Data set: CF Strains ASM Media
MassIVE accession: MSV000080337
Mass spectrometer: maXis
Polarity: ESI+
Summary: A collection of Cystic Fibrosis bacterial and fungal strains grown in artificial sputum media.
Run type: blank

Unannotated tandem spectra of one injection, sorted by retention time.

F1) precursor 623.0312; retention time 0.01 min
TOP [60-100%]: 540.0039, 623.0347
HIGH [25-60%]: 558.0137
MID [5-25%]: 90.0019, 95.9468, 99.0360, 167.9980, 193.9541, 267.9422, 269.9864, 311.9561, 336.9659, 351.9665, 354.9644, 373.9589, 384.9289, 391.9830, 393.9718, 396.9576, 413.9813, 415.9743, 455.9909, 457.9835, 458.9768, 472.1408, 475.9942, 476.9933, 477.9901, 478.9879, 519.9993, 538.0096, 541.0063, 559.0185
LOW [0-5%]: 456.9831

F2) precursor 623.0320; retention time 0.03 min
TOP [60-100%]: 540.0097, 623.0329
HIGH [25-60%]: 477.9910, 558.0182
MID [5-25%]: 123.0148, 167.9400, 184.9622, 191.9605, 209.9801, 232.9125, 247.9331, 269.9374, 270.9831, 285.9442, 289.9475, 291.9401, 311.9527, 331.9554, 333.9514, 351.9640, 352.9327, 353.9514, 371.9693, 373.9723, 393.0050, 393.9730, 413.9774, 415.9754, 416.9587, 432.2632, 455.9832, 475.9944, 476.9930, 522.0020, 542.0211, 611.8654

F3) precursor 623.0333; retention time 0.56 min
TOP [60-100%]: 540.0051, 623.0314
HIGH [25-60%]: 415.9696, 558.0262
MID [5-25%]: 186.9645, 204.9778, 246.9224, 270.9789, 274.9330, 288.9254, 290.9342, 329.9573, 333.9630, 351.9561, 391.9821, 393.9756, 395.9737, 396.9600, 411.9828, 413.9734, 414.9692, 455.9873, 457.9831, 475.9904, 477.9867, 478.9921, 520.0039, 540.0993, 541.0065, 559.0175, 577.3425

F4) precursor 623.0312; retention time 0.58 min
TOP [60-100%]: 540.0079, 623.0314
HIGH [25-60%]: 477.9908, 558.0154
MID [5-25%]: 204.9786, 245.9340, 269.9391, 289.9448, 307.9535, 331.9563, 333.9539, 336.9442, 351.9605, 352.9645, 357.2480, 372.8148, 373.9725, 391.9776, 393.9691, 411.9870, 413.9768, 455.9840, 457.9962, 475.9930, 478.9618, 478.9964, 541.0092, 615.1052

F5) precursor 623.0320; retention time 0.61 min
TOP [60-100%]: 540.0046, 623.0325
HIGH [25-60%]: 477.9849
MID [5-25%]: 208.9614, 246.9214, 247.9427, 268.9240, 270.0498, 287.9404, 289.9429, 291.9464, 331.9585, 333.9583, 351.9617, 353.9539, 373.9486, 393.9665, 411.9827, 413.9695, 455.9795, 457.9761, 475.9924, 478.0719, 492.9773, 494.0094, 516.8458, 531.3855, 541.0075, 558.0098, 558.1263, 621.2364

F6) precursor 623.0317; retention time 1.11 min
TOP [60-100%]: 540.0064, 623.0320
HIGH [25-60%]: 477.9911, 558.0141
MID [5-25%]: 140.9307, 188.0177, 208.9586, 212.9226, 252.9383, 266.8711, 267.9438, 289.9499, 290.9229, 292.9241, 329.9622, 331.9514, 351.9655, 371.9675, 393.9689, 413.9791, 415.9753, 418.8988, 421.4944, 435.9843, 455.9959, 456.9872, 457.9758, 460.1198, 460.9601, 475.9946, 476.9920, 498.9806, 512.1478, 520.0087, 541.0206, 552.9633

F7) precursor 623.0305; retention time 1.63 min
TOP [60-100%]: 540.0052, 623.0312
HIGH [25-60%]: 393.9775, 477.9881, 558.0173
MID [5-25%]: 125.9908, 195.1351, 198.9691, 245.9435, 249.9909, 253.0046, 269.9376, 271.0176, 285.9564, 289.9419, 298.9080, 311.9488, 320.3750, 329.8190, 332.9478, 349.9599, 371.9711, 411.9926, 413.9757, 415.9644, 455.9913, 457.9850, 467.1949, 475.9951, 478.0732, 478.1069, 540.0878, 541.0015, 602.0554, 612.8436, 620.4801

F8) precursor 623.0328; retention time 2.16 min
TOP [60-100%]: 540.0060, 623.0331
HIGH [25-60%]: 477.9901
MID [5-25%]: 123.9979, 168.0044, 182.9687, 188.9620, 244.9503, 249.9912, 267.7911, 268.9867, 270.9394, 291.9362, 292.9277, 305.9952, 331.9517, 334.0059, 349.9626, 351.9583, 354.9523, 385.0421, 391.9772, 394.9700, 413.9835, 415.9762, 434.9792, 436.9876, 455.9912, 475.9964, 476.9883, 479.9957, 491.7781, 496.0899, 525.6190, 539.9019, 541.0107

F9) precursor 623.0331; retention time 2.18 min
TOP [60-100%]: 540.0074, 623.0303
HIGH [25-60%]: 455.9804, 477.9903
MID [5-25%]: 89.9868, 147.9999, 154.9303, 226.9714, 248.9802, 261.0258, 261.2410, 269.9292, 278.8723, 289.9445, 290.9292, 308.9353, 309.9484, 329.9556, 331.9492, 336.9367, 351.9574, 354.0096, 373.9746, 393.9691, 394.0815, 413.9769, 415.9694, 427.7412, 433.9819, 475.9940, 493.3187, 541.0126, 551.9683, 558.0167, 559.0236, 621.1888

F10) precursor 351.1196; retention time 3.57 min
TOP [60-100%]: 114.0391, 160.0432
MID [5-25%]: 49.9900, 87.0303, 98.0632, 99.0439, 104.0534, 113.8570, 115.0423, 118.0631, 131.0002, 142.0302, 142.0580, 144.0366, 145.0543, 146.1245, 147.0631, 147.9685, 157.0580, 159.9510, 161.0489, 162.0436, 166.9804, 169.0287, 191.0766, 192.0844, 202.1081, 203.9745, 210.8999, 218.0876, 220.0973, 225.0915, 272.1414, 319.1454
LOW [0-5%]: 203.8610, 216.1252

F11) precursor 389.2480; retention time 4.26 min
TOP [60-100%]: 389.2537
MID [5-25%]: 123.1162, 134.0690, 138.0594, 149.0101, 149.0283, 153.0506, 161.0995, 180.9014, 203.1379, 223.0503, 253.0870, 265.1108, 266.1929, 285.0507, 285.1849, 295.1466, 296.9833, 297.0587, 302.1959, 311.2122, 316.9227, 319.1099, 325.7238, 332.9966, 386.1623
LOW [0-5%]: 171.9409, 267.8886

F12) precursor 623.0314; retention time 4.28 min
TOP [60-100%]: 540.0076, 623.0272
HIGH [25-60%]: 331.9555, 477.9908
MID [5-25%]: 139.0093, 206.9663, 234.2065, 247.9334, 269.9421, 286.9331, 294.9450, 295.8367, 311.9489, 330.9356, 336.9730, 349.9698, 351.9610, 372.0587, 391.9824, 393.9772, 395.9712, 413.9656, 415.9826, 416.9419, 448.7631, 455.9867, 457.9931, 475.9870, 478.9622, 479.9910, 492.8627, 493.9843, 519.9916, 541.0062, 558.0140, 587.8203

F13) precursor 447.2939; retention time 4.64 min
TOP [60-100%]: 447.2908
MID [5-25%]: 125.9424, 133.0630, 167.0243, 181.0915, 197.0785, 202.9569, 204.0174, 213.1086, 217.0471, 221.9476, 229.9915, 236.9131, 242.9047, 248.9146, 262.8472, 264.0926, 271.1557, 274.8936, 279.0719, 302.9986, 311.1917, 383.9628, 401.7350, 445.2505, 445.2840, 445.5063

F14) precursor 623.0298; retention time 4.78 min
TOP [60-100%]: 540.0044, 623.0308
HIGH [25-60%]: 393.9689, 477.9947, 540.9985, 558.0182
MID [5-25%]: 105.9866, 147.9926, 151.0088, 164.9265, 164.9623, 204.9692, 269.9348, 287.9473, 290.0020, 290.9302, 291.9470, 313.3653, 315.0637, 331.9603, 351.9629, 403.3852, 411.9763, 413.9741, 415.9702, 451.0203, 455.9850, 456.9865, 457.9753, 475.9969, 477.0816, 478.9803, 497.0461, 542.0928, 565.2117, 565.8735

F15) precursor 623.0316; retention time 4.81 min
TOP [60-100%]: 393.9742, 477.9898, 540.0043, 623.0267
HIGH [25-60%]: 331.9570, 391.9686, 455.9920, 475.9871, 558.0168
MID [5-25%]: 126.0002, 141.8572, 178.9681, 186.9615, 189.9578, 202.1157, 246.9296, 248.9766, 267.9429, 270.9915, 289.9408, 290.9337, 354.9518, 373.9551, 388.8659, 395.9711, 401.7540, 413.9777, 415.9727, 417.8983, 434.9741, 457.9969, 478.9878, 487.0282, 540.1091, 557.8117, 620.1831

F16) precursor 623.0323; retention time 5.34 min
TOP [60-100%]: 540.0049, 623.0340
HIGH [25-60%]: 125.9914, 455.9931, 475.9984, 477.9973
MID [5-25%]: 118.0114, 165.9419, 182.8129, 205.9612, 207.9658, 244.9131, 250.9036, 287.9580, 298.9807, 309.9548, 311.9423, 334.9331, 349.9643, 352.9404, 361.1021, 371.9633, 393.9653, 402.7912, 413.9741, 415.9745, 427.9842, 433.9762, 456.9873, 457.9804, 477.0086, 478.9895, 481.1595, 558.0160, 559.0223, 559.9932

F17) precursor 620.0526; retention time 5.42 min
TOP [60-100%]: 540.0015
HIGH [25-60%]: 455.9785, 477.9880, 558.0164
MID [5-25%]: 82.0324, 115.9581, 147.9541, 176.1078, 183.1489, 208.9646, 274.8702, 288.9302, 288.9641, 296.9766, 301.0706, 309.9617, 316.9582, 331.9529, 347.0866, 351.9709, 366.9845, 373.9556, 375.0020, 393.9687, 406.1773, 413.9709, 414.9605, 415.9830, 426.4638, 456.6982, 468.7264, 475.9944, 492.1882, 493.0089, 588.7370, 602.0270

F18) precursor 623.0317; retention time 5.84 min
TOP [60-100%]: 477.9895, 540.0073, 623.0320
HIGH [25-60%]: 558.0162
MID [5-25%]: 131.0127, 133.9723, 138.1294, 142.8462, 208.8896, 222.8750, 267.9482, 286.9405, 287.9509, 314.8239, 321.0515, 331.9509, 351.9583, 353.9676, 359.0496, 391.9729, 392.9850, 393.9647, 411.9865, 413.9715, 414.9471, 415.9733, 455.9799, 457.9812, 458.0751, 475.9886, 478.9941, 539.0057, 541.0102, 559.0206, 592.1030, 621.0102

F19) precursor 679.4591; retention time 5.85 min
TOP [60-100%]: 679.4606
MID [5-25%]: 98.9806, 117.0909, 131.0024, 179.0718, 217.0818, 224.8499, 226.9293, 246.9172, 276.8839, 282.9668, 317.2234, 335.1436, 338.9317, 340.1441, 343.1349, 347.0233, 379.0233, 384.8740, 432.9368, 453.0347, 453.1912, 462.0318, 537.4930, 543.0977, 562.9740, 585.1244, 604.2573, 622.0387, 623.0528, 661.0422, 675.0782, 675.1821, 676.5103, 677.3016

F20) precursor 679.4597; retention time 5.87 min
TOP [60-100%]: 679.4583
MID [5-25%]: 103.1187, 110.0752, 138.0546, 145.0498, 175.1358, 187.0348, 194.8796, 201.1339, 301.0219, 316.9931, 322.8240, 353.2647, 362.1977, 364.0197, 365.2267, 484.3732, 488.9514, 489.3339, 491.1252, 496.6872, 547.0051, 548.9921, 565.1218, 578.9808, 587.0636, 622.0259, 624.0801, 634.1116, 653.4181, 658.1523, 670.4794, 676.2205, 677.2910
LOW [0-5%]: 480.6529, 587.1310

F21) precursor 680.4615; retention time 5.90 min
TOP [60-100%]: 680.4641
HIGH [25-60%]: 210.1497, 266.1245, 397.0224, 587.3235, 622.0306
MID [5-25%]: 112.9889, 169.0182, 186.0221, 249.0990, 253.0582, 366.7364, 370.7023, 371.8974, 391.1230, 425.0193, 437.1883, 439.0463, 453.1841, 476.9035, 511.0727, 514.9312, 523.2464, 530.7485, 532.7609, 549.0991, 565.0461, 592.0107, 598.3345, 620.0739, 622.0852, 623.0127, 640.9777, 650.0483, 665.2547, 677.4523

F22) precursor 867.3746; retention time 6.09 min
TOP [60-100%]: 453.1671
HIGH [25-60%]: 454.1678
MID [5-25%]: 227.1786, 243.1528, 417.2294, 437.1954, 439.2020, 453.0741, 453.2773, 455.1700, 773.1497
LOW [0-5%]: 231.7828, 247.0460, 418.7616, 451.2734, 456.1771, 683.0010, 702.5162, 737.0566, 767.0596, 826.8595

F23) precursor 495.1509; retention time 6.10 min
TOP [60-100%]: 437.1944
HIGH [25-60%]: 438.1973
MID [5-25%]: 84.0814, 123.1187, 139.9605, 177.0088, 178.0099, 225.1040, 228.9738, 251.1339, 252.9959, 254.8172, 265.1794, 281.9053, 286.8093, 303.1252, 326.0762, 327.9527, 367.1223, 373.1533, 391.8087, 433.2773, 437.2878, 439.2061
LOW [0-5%]: 144.1014

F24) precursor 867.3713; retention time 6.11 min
TOP [60-100%]: 453.1668
HIGH [25-60%]: 454.1704
MID [5-25%]: 297.0965, 300.1090, 343.1831, 437.1882, 454.2333, 455.1696, 456.9616, 481.8048, 549.0954, 575.0088, 730.0023, 749.0792
LOW [0-5%]: 238.0984, 304.8488, 394.9029, 440.8816, 453.1176, 453.2573, 550.1299, 581.0497, 664.0258

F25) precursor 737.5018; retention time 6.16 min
TOP [60-100%]: 737.5018
HIGH [25-60%]: 437.1915
MID [5-25%]: 115.0352, 115.0765, 117.0932, 140.0684, 164.9293, 172.9904, 184.0727, 190.0484, 291.2222, 323.2638, 345.1413, 355.1919, 368.8260, 371.8174, 383.0164, 384.8665, 438.1957, 492.9998, 497.9156, 547.8802, 549.0440, 551.2307, 578.8857, 592.5291, 599.4931, 635.9357, 650.1911, 661.0171, 681.4938, 712.7202, 715.3017, 718.9908, 734.2890, 734.9247

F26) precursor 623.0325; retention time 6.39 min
TOP [60-100%]: 540.0054, 623.0334
MID [5-25%]: 87.9972, 206.2205, 206.9691, 221.1128, 227.9276, 243.9400, 252.9351, 288.9333, 288.9874, 311.9446, 331.9547, 332.0068, 346.2313, 351.9699, 353.9609, 354.9328, 358.9479, 364.9534, 377.9830, 391.9673, 393.9700, 413.9659, 415.9750, 455.9873, 457.9771, 475.9941, 477.9933, 495.9965, 522.1741, 527.9362, 530.0988, 541.0107, 541.1075, 621.4155

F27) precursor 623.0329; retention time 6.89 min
TOP [60-100%]: 540.0043, 623.0298
HIGH [25-60%]: 393.9710, 413.9814, 475.9882, 541.0085
MID [5-25%]: 89.0633, 122.9353, 123.0476, 125.9934, 175.1039, 206.9862, 207.9769, 245.9310, 247.9396, 266.9229, 269.9289, 285.7052, 302.9944, 333.2248, 351.9620, 362.8676, 371.1695, 391.3315, 414.0540, 429.8690, 455.9937, 476.9991, 477.9930, 478.9848, 520.1682, 534.5151, 540.1090, 558.0198, 558.8825, 602.0427

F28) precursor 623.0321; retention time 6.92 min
TOP [60-100%]: 540.0079
HIGH [25-60%]: 415.9741, 477.9915, 558.0204, 623.0323
MID [5-25%]: 102.0376, 121.0691, 133.0971, 167.9991, 176.8761, 204.9785, 208.9644, 227.9546, 250.9109, 265.9367, 274.9293, 277.2109, 287.9475, 290.9236, 311.9454, 331.9569, 335.1910, 350.9709, 372.9713, 373.9799, 393.9761, 394.9816, 414.9583, 455.9842, 457.9778, 475.9942, 491.3546, 494.0027, 510.9248, 540.0708, 619.3707

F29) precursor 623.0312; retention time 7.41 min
TOP [60-100%]: 540.0052, 623.0328
HIGH [25-60%]: 329.9637, 455.9799, 477.9915
MID [5-25%]: 169.0029, 182.7993, 201.1651, 206.9693, 229.9278, 246.9329, 264.2712, 272.9356, 283.0439, 287.1387, 287.9455, 291.0186, 291.9436, 295.1534, 311.9526, 319.2271, 331.9801, 334.9547, 369.9874, 393.9739, 413.9803, 415.9792, 416.9548, 461.5580, 473.7793, 476.0128, 477.0082, 510.7363, 541.0135, 584.1779, 621.2137

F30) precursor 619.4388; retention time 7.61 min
TOP [60-100%]: 475.9915, 540.0135, 619.4354
HIGH [25-60%]: 105.0372, 169.0184, 173.1289, 282.2819, 291.9361, 292.9419, 328.9354, 350.3010, 352.9512, 384.8313, 393.9637, 415.9694, 435.8911, 443.0461, 446.9837, 455.9862, 457.9752, 477.9947, 503.1812, 540.0864, 558.0142, 602.0363
MID [5-25%]: 178.1686, 182.0448, 204.9665, 247.9992, 250.9097, 270.9571, 347.1753, 370.1977, 414.9738, 496.0006, 558.8219

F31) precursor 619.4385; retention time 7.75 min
TOP [60-100%]: 393.9798, 540.0034, 619.4414
HIGH [25-60%]: 125.9957, 126.9951, 146.0932, 191.0223, 210.0865, 232.9184, 248.9131, 321.2438, 411.9865, 413.9784, 455.9879, 475.9873, 477.9953, 537.2809, 558.0143
MID [5-25%]: 191.9560, 224.8797, 251.0512, 312.9432, 360.9995, 375.2055, 385.1938, 413.1210, 457.9683, 464.8819, 478.9854, 495.2087, 496.9886, 500.9806, 561.0041, 573.3649, 591.1745, 602.0262

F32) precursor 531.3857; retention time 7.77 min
TOP [60-100%]: 531.3868
MID [5-25%]: 95.0861, 97.0987, 136.0672, 141.1336, 149.0075, 152.0683, 162.0949, 164.9290, 184.0779, 189.1312, 200.9620, 277.0327, 285.1611, 315.1448, 324.2005, 329.1334, 343.2158, 346.0573, 356.8718, 389.0344, 437.2405, 444.2054, 484.2288, 499.1667, 528.2374, 529.3070, 529.5723

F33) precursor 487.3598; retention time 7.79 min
TOP [60-100%]: 487.3607
MID [5-25%]: 137.0964, 186.9126, 231.2105, 257.2115, 260.0310, 270.1512, 294.1398, 305.1645, 330.8416, 341.3073, 343.2196, 355.2253, 391.0761, 408.9941, 433.2802, 439.9759, 443.2886, 445.2328, 469.4449
LOW [0-5%]: 181.9884, 385.1354, 395.2510

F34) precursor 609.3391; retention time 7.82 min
TOP [60-100%]: 609.3391
MID [5-25%]: 87.0450, 115.0755, 135.1181, 164.9316, 177.1272, 184.0698, 185.0744, 192.0346, 204.9976, 207.1006, 226.9531, 235.1717, 248.9108, 265.1714, 321.0869, 335.1325, 339.2939, 367.2086, 382.3120, 391.8703, 405.2277, 453.0133, 477.3420, 529.8193, 567.3591, 581.6527, 585.2395
LOW [0-5%]: 335.7915, 416.7652, 597.7512, 606.3893

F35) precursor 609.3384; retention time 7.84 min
TOP [60-100%]: 609.3394
MID [5-25%]: 135.1137, 196.8634, 203.1407, 231.0595, 239.1449, 293.9218, 313.1826, 319.1454, 321.9499, 361.3020, 371.1315, 373.2023, 378.1804, 392.2171, 413.2183, 420.1040, 458.3222, 498.9984, 530.3187, 563.2337, 568.9708, 601.4025, 607.3351
LOW [0-5%]: 363.1975, 491.2358, 601.1685

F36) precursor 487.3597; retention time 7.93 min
TOP [60-100%]: 487.3602
MID [5-25%]: 109.0659, 142.9482, 160.0337, 184.0697, 185.1419, 188.0855, 196.0412, 229.2045, 237.1082, 255.0606, 288.1968, 308.9958, 317.1274, 343.1308, 361.1540, 372.1617, 421.4367, 425.2076, 446.9914, 463.2370, 485.1869
LOW [0-5%]: 371.1692, 388.7675

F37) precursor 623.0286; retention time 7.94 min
TOP [60-100%]: 540.0043, 623.0310
HIGH [25-60%]: 245.9402, 393.9664, 413.0277, 455.9851, 475.9922, 485.3051, 541.0145, 558.0215, 578.1340
MID [5-25%]: 141.0154, 213.0673, 250.9092, 253.2669, 282.2748, 290.9232, 294.9719, 309.9470, 311.9393, 352.9432, 353.9971, 371.0275, 372.9406, 409.1947, 414.0544, 476.9814, 477.9836, 527.2278, 540.4413, 541.9998, 560.0107, 565.7264, 615.9965, 619.4367, 620.4473

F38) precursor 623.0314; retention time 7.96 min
TOP [60-100%]: 540.0004, 623.0303
HIGH [25-60%]: 264.2680, 311.9396, 413.9737, 415.9771, 457.9790, 475.9968, 477.9868, 558.0142
MID [5-25%]: 91.0572, 125.9924, 145.9994, 164.9324, 188.0011, 240.8975, 242.0961, 248.9860, 286.9261, 289.9983, 291.0657, 292.9225, 306.9970, 331.9530, 348.0977, 351.9636, 353.9841, 393.9710, 396.9590, 405.2076, 416.2377, 450.3728, 455.9834, 478.9995, 541.0182, 559.0205

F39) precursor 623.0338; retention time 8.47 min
TOP [60-100%]: 477.9845, 540.0026, 623.0330
HIGH [25-60%]: 252.2718, 264.2647, 455.9893, 475.9953, 558.0108
MID [5-25%]: 125.9936, 146.0308, 164.9625, 182.9701, 248.9725, 282.2794, 291.9333, 292.9583, 302.7422, 318.8046, 331.9673, 343.1757, 351.9698, 393.9654, 413.9793, 426.4103, 456.0441, 476.0754, 478.9901, 537.2630, 541.0024, 557.9672, 568.4637, 574.6084, 589.9481, 603.0417, 620.3768, 621.4269

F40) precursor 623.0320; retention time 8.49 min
TOP [60-100%]: 540.0046, 623.0326
HIGH [25-60%]: 141.0889, 264.2625, 353.9605, 455.9891, 477.9847, 558.0121, 560.0380
MID [5-25%]: 180.9068, 210.9260, 232.1366, 234.0151, 252.2680, 264.1731, 265.2760, 266.9265, 269.9317, 274.9262, 282.2794, 289.9452, 290.9543, 309.0000, 334.9948, 351.9677, 364.1150, 376.3119, 413.9623, 457.9799, 478.9815, 479.0180, 502.4104, 540.0923, 620.3967, 620.4413, 621.3130
